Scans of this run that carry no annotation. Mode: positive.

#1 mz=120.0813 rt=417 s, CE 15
<mzs>103.0558 104.0602 105.0523 118.0659 120.0810</mzs>
<intensities>999 313 119 85 284</intensities>

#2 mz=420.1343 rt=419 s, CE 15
<mzs>163.9818 179.9738 207.9713 223.0545 224.0606 267.0452 333.0673 334.0699 335.0639 420.1314</mzs>
<intensities>99 91 157 248 42 38 999 212 104 46</intensities>

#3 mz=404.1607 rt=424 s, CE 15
<mzs>148.0078 164.0019 165.0096 191.9965 192.0569 207.0809 301.0962 317.0925 318.0958 404.1614</mzs>
<intensities>206 345 131 306 252 299 112 999 172 85</intensities>

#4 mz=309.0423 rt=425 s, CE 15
<mzs>133.0764 135.0991 161.0753 190.0390 193.1331 194.1159 219.0467 252.0549 253.1894 253.2061</mzs>
<intensities>999 732 506 482 518 807 542 602 494 554</intensities>

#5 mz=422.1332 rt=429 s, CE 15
<mzs>110.0720 130.0246 165.0485 225.0527 226.2486 249.1067 330.2395 334.0688 335.0599 335.0682</mzs>
<intensities>420 535 351 580 535 430 405 774 708 999</intensities>

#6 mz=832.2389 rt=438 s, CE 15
<mzs>147.0651 184.0731 221.0847 222.0870 266.9991 281.0510 341.0115 341.0203 355.0693 356.0703</mzs>
<intensities>389 192 500 197 640 846 194 252 999 321</intensities>

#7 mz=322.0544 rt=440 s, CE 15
<mzs>122.0934 138.0687 145.0309 166.0845 180.0988 180.1059 182.0576 183.0609 183.0668 190.0103</mzs>
<intensities>13 17 12 62 60 24 999 30 16 22</intensities>

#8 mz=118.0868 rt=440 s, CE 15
<mzs>103.0551 118.0871</mzs>
<intensities>34 999</intensities>

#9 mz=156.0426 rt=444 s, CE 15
<mzs>117.9737 119.9652 132.1179 133.1747 143.8871 144.0551 145.8471 151.8113 156.0410 156.0465</mzs>
<intensities>631 579 605 973 736 602 631 710 710 999</intensities>

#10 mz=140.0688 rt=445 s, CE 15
<mzs>106.2200 114.5239 117.0590 136.1275 140.0670</mzs>
<intensities>170 236 290 220 999</intensities>

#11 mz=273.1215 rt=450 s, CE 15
<mzs>112.0519 113.9888 140.0697 156.0427 157.0425 157.0471 158.0400 158.1189 225.1273 267.1396</mzs>
<intensities>86 16 25 999 19 69 85 31 19 15</intensities>

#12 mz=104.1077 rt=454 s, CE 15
<mzs>101.5981 104.1077</mzs>
<intensities>129 999</intensities>

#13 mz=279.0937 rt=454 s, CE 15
<mzs>128.0657 129.0712 140.0700 166.0830 166.0884 171.0382 173.0511 201.0465 202.0487 279.0922</mzs>
<intensities>41 57 78 235 101 50 101 999 216 558</intensities>

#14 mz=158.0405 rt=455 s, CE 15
<mzs>100.0789 130.0626</mzs>
<intensities>999 695</intensities>

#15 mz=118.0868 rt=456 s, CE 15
<mzs>101.9799 102.0461 102.0610 102.0941 103.0536 103.0611 108.0641 110.9100 118.0869</mzs>
<intensities>46 41 41 59 111 67 53 73 999</intensities>

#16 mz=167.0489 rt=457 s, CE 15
<mzs>108.0100 110.9918 124.0625 126.0235 126.9300 128.0627 138.0542 148.8929 149.0721 167.0474</mzs>
<intensities>171 96 100 999 104 78 88 145 74 249</intensities>

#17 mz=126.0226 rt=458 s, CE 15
<mzs>123.3750</mzs>
<intensities>999</intensities>

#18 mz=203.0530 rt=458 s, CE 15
<mzs>101.0179 115.0556 118.0618 120.0438 121.0581 132.0811 161.0714 189.0791</mzs>
<intensities>955 999 422 333 621 444 333 888</intensities>

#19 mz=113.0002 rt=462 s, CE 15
<mzs>113.0035</mzs>
<intensities>999</intensities>

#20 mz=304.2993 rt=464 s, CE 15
<mzs>130.0098 160.1187 174.0408 187.9745 199.1016 212.2388 216.1190 239.1944 304.2950 304.2999</mzs>
<intensities>102 76 193 72 86 999 72 84 379 732</intensities>

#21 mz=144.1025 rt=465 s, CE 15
<mzs>102.0567 129.0689 134.9199 144.1005</mzs>
<intensities>61 30 35 999</intensities>

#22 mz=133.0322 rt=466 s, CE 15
<mzs>105.0614 110.0337 110.3228 119.0367</mzs>
<intensities>500 951 392 999</intensities>

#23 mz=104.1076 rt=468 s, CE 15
<mzs>102.2466 102.3426 104.1079</mzs>
<intensities>22 56 999</intensities>

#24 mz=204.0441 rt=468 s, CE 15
<mzs>100.9973 101.0174 102.0154 148.0736 162.0906 172.0190 176.1076 178.1240 192.1382 193.1470</mzs>
<intensities>50 999 103 112 119 46 67 200 421 101</intensities>

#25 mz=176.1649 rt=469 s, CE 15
<mzs>129.0659 132.0430 135.0559 135.0931 136.0623 136.9316 144.0471 146.0716 149.1072 163.0998</mzs>
<intensities>959 902 625 708 959 792 917 792 625 999</intensities>

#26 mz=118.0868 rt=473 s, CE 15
<mzs>100.8173 101.3192 102.2644 102.5785 102.7980 107.6462 107.8036 109.5236 112.0835 118.0863</mzs>
<intensities>20 29 26 23 19 29 24 49 23 999</intensities>

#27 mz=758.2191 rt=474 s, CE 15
<mzs>147.0681 184.0737 207.0327 221.0874 281.0511 282.0507 283.0490 341.0134 341.0233 355.0725</mzs>
<intensities>253 428 293 298 999 346 289 264 264 301</intensities>

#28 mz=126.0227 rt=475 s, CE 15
<mzs>126.0192 126.0255</mzs>
<intensities>999 376</intensities>

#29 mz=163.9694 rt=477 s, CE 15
<mzs>101.0102 102.0912 103.0527 103.0570 118.0654 119.9128 122.0582 134.8618 152.0600</mzs>
<intensities>749 416 462 419 999 416 805 666 527</intensities>

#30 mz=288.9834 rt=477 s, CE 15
<mzs>100.0075 147.0471 161.9546 163.9693 164.1068 165.9611 174.0934 181.9814 188.0707 246.1086</mzs>
<intensities>67 74 32 999 38 46 46 33 39 34</intensities>

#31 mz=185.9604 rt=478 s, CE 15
<mzs>115.0526 118.0627 118.0684 129.0675 139.0323 145.9790 147.9927 159.0678 164.9865 174.0934</mzs>
<intensities>377 569 374 377 452 999 353 320 358 490</intensities>

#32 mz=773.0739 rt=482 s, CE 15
<mzs>148.0045 150.0011 273.0182 274.0193 275.0163 398.0329 400.0280 523.0463 524.0468 525.0456</mzs>
<intensities>999 32 527 32 52 467 68 156 34 45</intensities>

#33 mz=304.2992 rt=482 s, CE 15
<mzs>110.0730 124.0751 156.0681 197.0717 200.0772 212.2339 212.2394 213.2366 213.2425 304.2964</mzs>
<intensities>70 73 127 71 74 374 614 74 103 999</intensities>

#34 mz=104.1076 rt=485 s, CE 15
<mzs>104.1074 104.3100</mzs>
<intensities>999 98</intensities>

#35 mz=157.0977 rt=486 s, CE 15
<mzs>111.0908 129.0657 129.0713 132.0907 141.0679 157.1007</mzs>
<intensities>316 305 291 231 264 999</intensities>

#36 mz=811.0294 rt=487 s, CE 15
<mzs>185.9603 187.9574 310.9718 312.9746 435.9677 435.9804 435.9926 436.9881 437.9843 561.0026</mzs>
<intensities>999 54 799 86 60 286 191 89 59 76</intensities>

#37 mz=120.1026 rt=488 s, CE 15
<mzs>102.0914 106.0988 115.1087 120.1036</mzs>
<intensities>999 45 25 331</intensities>

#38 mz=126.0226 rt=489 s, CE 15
<mzs>105.3999 112.1784 126.0261</mzs>
<intensities>321 275 999</intensities>

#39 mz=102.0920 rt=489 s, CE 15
<mzs>102.0919</mzs>
<intensities>999</intensities>

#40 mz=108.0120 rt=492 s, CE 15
<mzs>107.1558</mzs>
<intensities>999</intensities>

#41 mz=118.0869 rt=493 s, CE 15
<mzs>102.0661 102.0901 102.0940 103.9506 106.8453 107.8689 109.9415 113.0528 115.8795 118.0872</mzs>
<intensities>125 548 337 254 55 88 74 72 55 999</intensities>

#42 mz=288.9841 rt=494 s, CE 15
<mzs>119.0503 127.0876 135.0427 147.0458 160.0627 161.0698 163.9698 174.0928 204.1033 219.1272</mzs>
<intensities>175 38 41 336 35 46 999 71 74 52</intensities>

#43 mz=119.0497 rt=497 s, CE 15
<mzs>102.0457 102.0920 117.0555</mzs>
<intensities>72 999 144</intensities>

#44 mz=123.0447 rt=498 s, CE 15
<mzs>123.0429 123.1276</mzs>
<intensities>999 599</intensities>

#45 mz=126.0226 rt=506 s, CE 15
<mzs>126.0205 126.0253 126.1261</mzs>
<intensities>999 332 768</intensities>

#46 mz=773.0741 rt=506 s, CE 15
<mzs>148.0042 149.9992 273.0187 274.0176 275.0145 398.0324 399.0346 400.0297 523.0460 525.0410</mzs>
<intensities>999 29 593 36 56 589 52 72 197 46</intensities>

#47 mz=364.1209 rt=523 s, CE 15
<mzs>124.0365 136.0624 143.0322 144.0378 154.0627 208.0562 208.0638 244.0791 245.0847 364.1197</mzs>
<intensities>56 39 999 25 18 31 20 483 18 504</intensities>

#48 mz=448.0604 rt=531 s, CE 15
<mzs>124.0069 148.1129 181.0287 184.0710 210.0183 277.0117 330.7932 383.1685 434.1731 448.0608</mzs>
<intensities>10 14 9 7 9 15 7 9 8 999</intensities>

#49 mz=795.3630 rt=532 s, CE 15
<mzs>635.3194 663.3085 681.3192 682.3225 706.3515 707.3557 778.3365 779.3392 780.3376 795.3624</mzs>
<intensities>27 45 76 23 69 23 195 68 30 999</intensities>

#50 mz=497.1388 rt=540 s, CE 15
<mzs>127.0332 130.0501 164.9888 180.9837 186.1063 194.0155 224.0619 268.0518 269.0545 270.0495</mzs>
<intensities>83 57 278 143 235 62 87 999 107 101</intensities>

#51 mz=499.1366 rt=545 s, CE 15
<mzs>127.0333 164.9878 180.9834 182.9828 186.1064 187.1073 268.0515 269.0496 269.0580 270.0501</mzs>
<intensities>154 260 184 204 355 118 738 121 206 999</intensities>

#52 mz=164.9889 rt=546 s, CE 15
<mzs>109.0753 120.0814 121.0761 121.0870 122.0612 123.0677 136.0928 137.0164 148.0766 149.1088</mzs>
<intensities>884 514 742 655 999 628 913 457 571 599</intensities>

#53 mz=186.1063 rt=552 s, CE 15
<mzs>100.0221 113.1085 115.0564 118.0649 126.0263 126.0945 127.0332 128.0351 129.0282 142.9796</mzs>
<intensities>95 24 20 20 22 21 999 120 76 18</intensities>

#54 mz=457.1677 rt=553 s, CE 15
<mzs>113.1080 125.0184 127.0327 184.0906 185.0969 186.0861 186.1055 230.0955 310.1153 326.1101</mzs>
<intensities>90 29 66 999 255 42 132 38 122 109</intensities>

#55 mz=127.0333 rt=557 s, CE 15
<mzs>121.4026</mzs>
<intensities>999</intensities>

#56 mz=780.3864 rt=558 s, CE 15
<mzs>116.0189 144.0128 179.0499 184.0708 184.0762 308.0900 455.2763 524.2775 732.3574 780.3813</mzs>
<intensities>100 120 177 109 138 232 132 120 91 999</intensities>

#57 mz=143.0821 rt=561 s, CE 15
<mzs>100.0772 112.1137 128.0495 128.0628 143.0830</mzs>
<intensities>79 148 74 98 999</intensities>

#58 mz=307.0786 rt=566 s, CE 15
<mzs>118.0821 127.0334 132.8877 144.0633 160.8824 165.0624 185.0985 190.8928 199.2500 235.0949</mzs>
<intensities>99 999 120 90 261 99 152 175 136 134</intensities>

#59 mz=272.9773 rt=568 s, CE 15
<mzs>108.0842 123.0565 132.0129 138.0031 141.1308 146.1207 155.0843 155.8173 163.1827 253.0291</mzs>
<intensities>666 729 888 777 999 666 682 761 634 872</intensities>

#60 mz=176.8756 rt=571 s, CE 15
<mzs>101.0274 123.0905 134.0636 135.0662 135.1044 147.0651 176.8751 176.8791</mzs>
<intensities>278 490 392 392 343 229 999 870</intensities>

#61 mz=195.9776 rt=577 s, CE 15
<mzs>120.9679 122.0807 124.1171 126.9154 136.9011 147.1568 155.9408 171.7898 183.2356 189.8765</mzs>
<intensities>549 599 682 999 483 749 599 533 733 466</intensities>

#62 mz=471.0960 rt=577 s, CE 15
<mzs>175.0018 176.8755 177.8787 178.8738 371.7910</mzs>
<intensities>15 999 11 266 10</intensities>

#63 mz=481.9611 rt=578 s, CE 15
<mzs>176.8746 176.8793 178.8731 184.0701 186.8962 197.9779 230.8904 387.9745 468.0385 481.9605</mzs>
<intensities>999 301 59 59 287 60 154 145 62 719</intensities>

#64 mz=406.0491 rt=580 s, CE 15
<mzs>165.9656 176.8775 178.8744 187.1937 195.9757 203.9246 248.9918 249.0007 310.0186 349.2560</mzs>
<intensities>303 532 999 262 426 328 320 473 328 311</intensities>

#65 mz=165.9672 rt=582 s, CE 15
<mzs>99.9984 105.8780 109.0144 123.8830 127.8959 131.1268 143.9980 146.9047 148.9152 160.0196</mzs>
<intensities>568 842 509 881 881 999 705 588 685 764</intensities>

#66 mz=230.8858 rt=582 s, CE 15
<mzs>127.0337 128.0603 132.8882 134.8851 140.8921 160.8790 172.0872 186.8799 188.8983 227.0911</mzs>
<intensities>404 393 584 414 999 627 468 680 510 563</intensities>

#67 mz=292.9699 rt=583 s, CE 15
<mzs>128.8854 165.9675 167.9648 167.9697 192.0717 217.0290 228.2726 230.1413 276.1328 287.0948</mzs>
<intensities>248 999 159 142 177 134 163 135 340 312</intensities>

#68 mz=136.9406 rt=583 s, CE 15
<mzs>110.0329 110.1824 119.0323</mzs>
<intensities>999 809 951</intensities>

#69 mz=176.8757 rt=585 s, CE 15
<mzs>103.0993 103.8819 116.0898 124.9923 131.0179 132.8226 147.1273 156.8403 176.8745 176.8793</mzs>
<intensities>244 265 256 222 248 261 214 226 999 363</intensities>

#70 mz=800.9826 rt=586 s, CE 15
<mzs>165.9673 167.9655 176.8763 178.8740 292.9698 419.9712 701.9645 701.9789 702.9868 703.9754</mzs>
<intensities>999 131 603 119 654 216 118 434 159 265</intensities>

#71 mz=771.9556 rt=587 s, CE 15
<mzs>165.9668 167.9649 176.8761 178.8746 195.9774 292.9699 314.7884 419.9715 452.7024 454.6978</mzs>
<intensities>999 152 985 191 56 480 62 179 199 77</intensities>

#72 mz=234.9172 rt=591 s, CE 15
<mzs>115.1575 138.9366 161.1547 164.8231 179.1106 205.2367</mzs>
<intensities>159 159 999 454 295 182</intensities>

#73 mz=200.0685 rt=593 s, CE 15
<mzs>186.3544</mzs>
<intensities>999</intensities>

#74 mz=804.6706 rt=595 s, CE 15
<mzs>176.8761 178.8743 314.7873 316.7840 370.7537 412.7642 414.7641 452.6946 454.6995 510.7403</mzs>
<intensities>999 123 363 81 67 259 74 41 47 63</intensities>

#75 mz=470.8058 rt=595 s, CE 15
<mzs>176.8758 178.8739</mzs>
<intensities>999 244</intensities>

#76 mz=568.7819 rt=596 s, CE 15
<mzs>176.8758 177.8796 178.8738 316.7868</mzs>
<intensities>999 11 170 15</intensities>

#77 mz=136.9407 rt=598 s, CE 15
<mzs>102.9652 104.1292 107.0295 114.0799 118.0325 118.9964 120.0230 120.9525 124.0364 129.8521</mzs>
<intensities>703 500 647 518 462 444 777 537 999 500</intensities>

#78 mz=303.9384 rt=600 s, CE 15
<mzs>112.1179 130.0514 136.8835 152.0159 194.0935 212.2363 212.2418 213.2395 241.9497 243.9191</mzs>
<intensities>77 65 67 61 57 999 282 105 53 73</intensities>

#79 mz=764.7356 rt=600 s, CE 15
<mzs>176.8757 177.8786 178.8738 314.7835 314.7939 316.7854 330.8182 372.7499 372.8280 412.7626</mzs>
<intensities>999 20 130 49 30 25 21 27 51 18</intensities>

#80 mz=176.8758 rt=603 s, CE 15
<mzs>118.1394 123.0003 123.1543 132.8854 134.0723 134.1710 154.9263 159.0880 171.9149 176.8751</mzs>
<intensities>180 98 137 104 147 164 98 147 213 999</intensities>

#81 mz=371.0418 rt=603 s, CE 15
<mzs>101.0072 119.0376 120.0104 136.0624 137.0596 137.0672 176.8755 177.8819 178.8745 353.1709</mzs>
<intensities>28 59 17 999 22 89 856 21 171 20</intensities>

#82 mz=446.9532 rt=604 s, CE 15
<mzs>110.0728 176.8769 220.9677 387.9658 387.9743 389.9719 419.9320 419.9437 421.9411 441.2178</mzs>
<intensities>212 841 255 604 999 216 225 808 732 269</intensities>

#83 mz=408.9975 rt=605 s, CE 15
<mzs>176.8766 176.9745 198.0898 218.0760 220.9684 220.9748 230.9950 318.9409 320.0081 350.0202</mzs>
<intensities>999 117 126 169 128 142 133 119 370 114</intensities>

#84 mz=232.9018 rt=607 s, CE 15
<mzs>101.9111 122.0978 124.0266 135.0926 136.0442 138.8772 155.0461 186.0145 190.0603 199.0936</mzs>
<intensities>789 929 508 421 806 999 421 368 366 456</intensities>

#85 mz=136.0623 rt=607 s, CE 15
<mzs>111.0568 120.0374 131.1041 133.4057</mzs>
<intensities>999 839 559 799</intensities>

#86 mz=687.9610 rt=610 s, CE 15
<mzs>176.8757 212.8513 302.9409 320.9550 343.0129 368.7329 438.8737 440.8687 461.9388 687.9606</mzs>
<intensities>349 107 42 40 57 43 60 41 65 999</intensities>

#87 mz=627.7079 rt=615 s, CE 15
<mzs>176.8766 222.9906 225.9651 257.0869 260.9418 521.4567 566.0125 594.2289 613.2336 627.7109</mzs>
<intensities>968 768 324 320 270 279 419 509 324 999</intensities>

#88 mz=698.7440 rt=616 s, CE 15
<mzs>134.0749 136.0778 222.9856 249.0040 340.1652 408.2728 419.9388 421.9324 681.2419 698.7459</mzs>
<intensities>42 41 45 42 52 52 133 41 60 999</intensities>

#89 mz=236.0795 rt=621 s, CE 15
<mzs>118.0709 119.0633 121.0778 148.0883 149.1089 167.0908 179.0930 191.0849 194.0948 207.0661</mzs>
<intensities>700 369 999 426 516 370 367 629 462 444</intensities>

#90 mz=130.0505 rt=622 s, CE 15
<mzs>130.0511 130.1404</mzs>
<intensities>999 549</intensities>

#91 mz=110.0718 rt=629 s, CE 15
<mzs>110.0703</mzs>
<intensities>999</intensities>

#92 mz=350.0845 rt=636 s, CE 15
<mzs>127.0324 136.0626 137.0624 137.0671 143.0244 185.0991 186.1073 216.1232 249.0839 316.1541</mzs>
<intensities>958 999 280 372 163 500 432 198 184 142</intensities>

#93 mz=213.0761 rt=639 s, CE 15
<mzs>112.1086 113.1171 115.0873 116.0714 123.0930 137.0649 142.0526 158.0788 168.1147 200.0578</mzs>
<intensities>629 666 703 666 555 870 999 629 740 611</intensities>

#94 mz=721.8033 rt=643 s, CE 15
<mzs>104.0562 114.0661 136.0617 305.6910 307.1294 473.1918 520.7982 527.6353 691.0151 721.8026</mzs>
<intensities>660 522 999 779 486 568 559 495 568 710</intensities>

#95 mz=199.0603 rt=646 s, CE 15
<mzs>110.0690 112.0401 122.0242 122.0942 123.0905 124.0898 126.0899 154.0319 159.0613 172.0919</mzs>
<intensities>351 389 364 407 481 420 537 999 426 500</intensities>

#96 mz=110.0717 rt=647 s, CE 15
<mzs>110.0717</mzs>
<intensities>999</intensities>

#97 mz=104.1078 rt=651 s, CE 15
<mzs>104.1069</mzs>
<intensities>999</intensities>

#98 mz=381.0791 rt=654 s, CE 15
<mzs>108.0440 136.0611 140.0350 148.0600 153.0616 169.0949 184.0635 185.0559 187.1086 381.0777</mzs>
<intensities>290 627 440 318 318 524 309 365 543 999</intensities>

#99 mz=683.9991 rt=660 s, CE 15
<mzs>147.0661 221.0851 324.9865 341.0125 341.0202 342.0199 382.9433 429.0872 480.9137 480.9248</mzs>
<intensities>319 307 277 317 480 382 328 342 522 999</intensities>

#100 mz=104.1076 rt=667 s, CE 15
<mzs>104.1057</mzs>
<intensities>999</intensities>

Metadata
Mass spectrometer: Waters SYNAPT G2-S
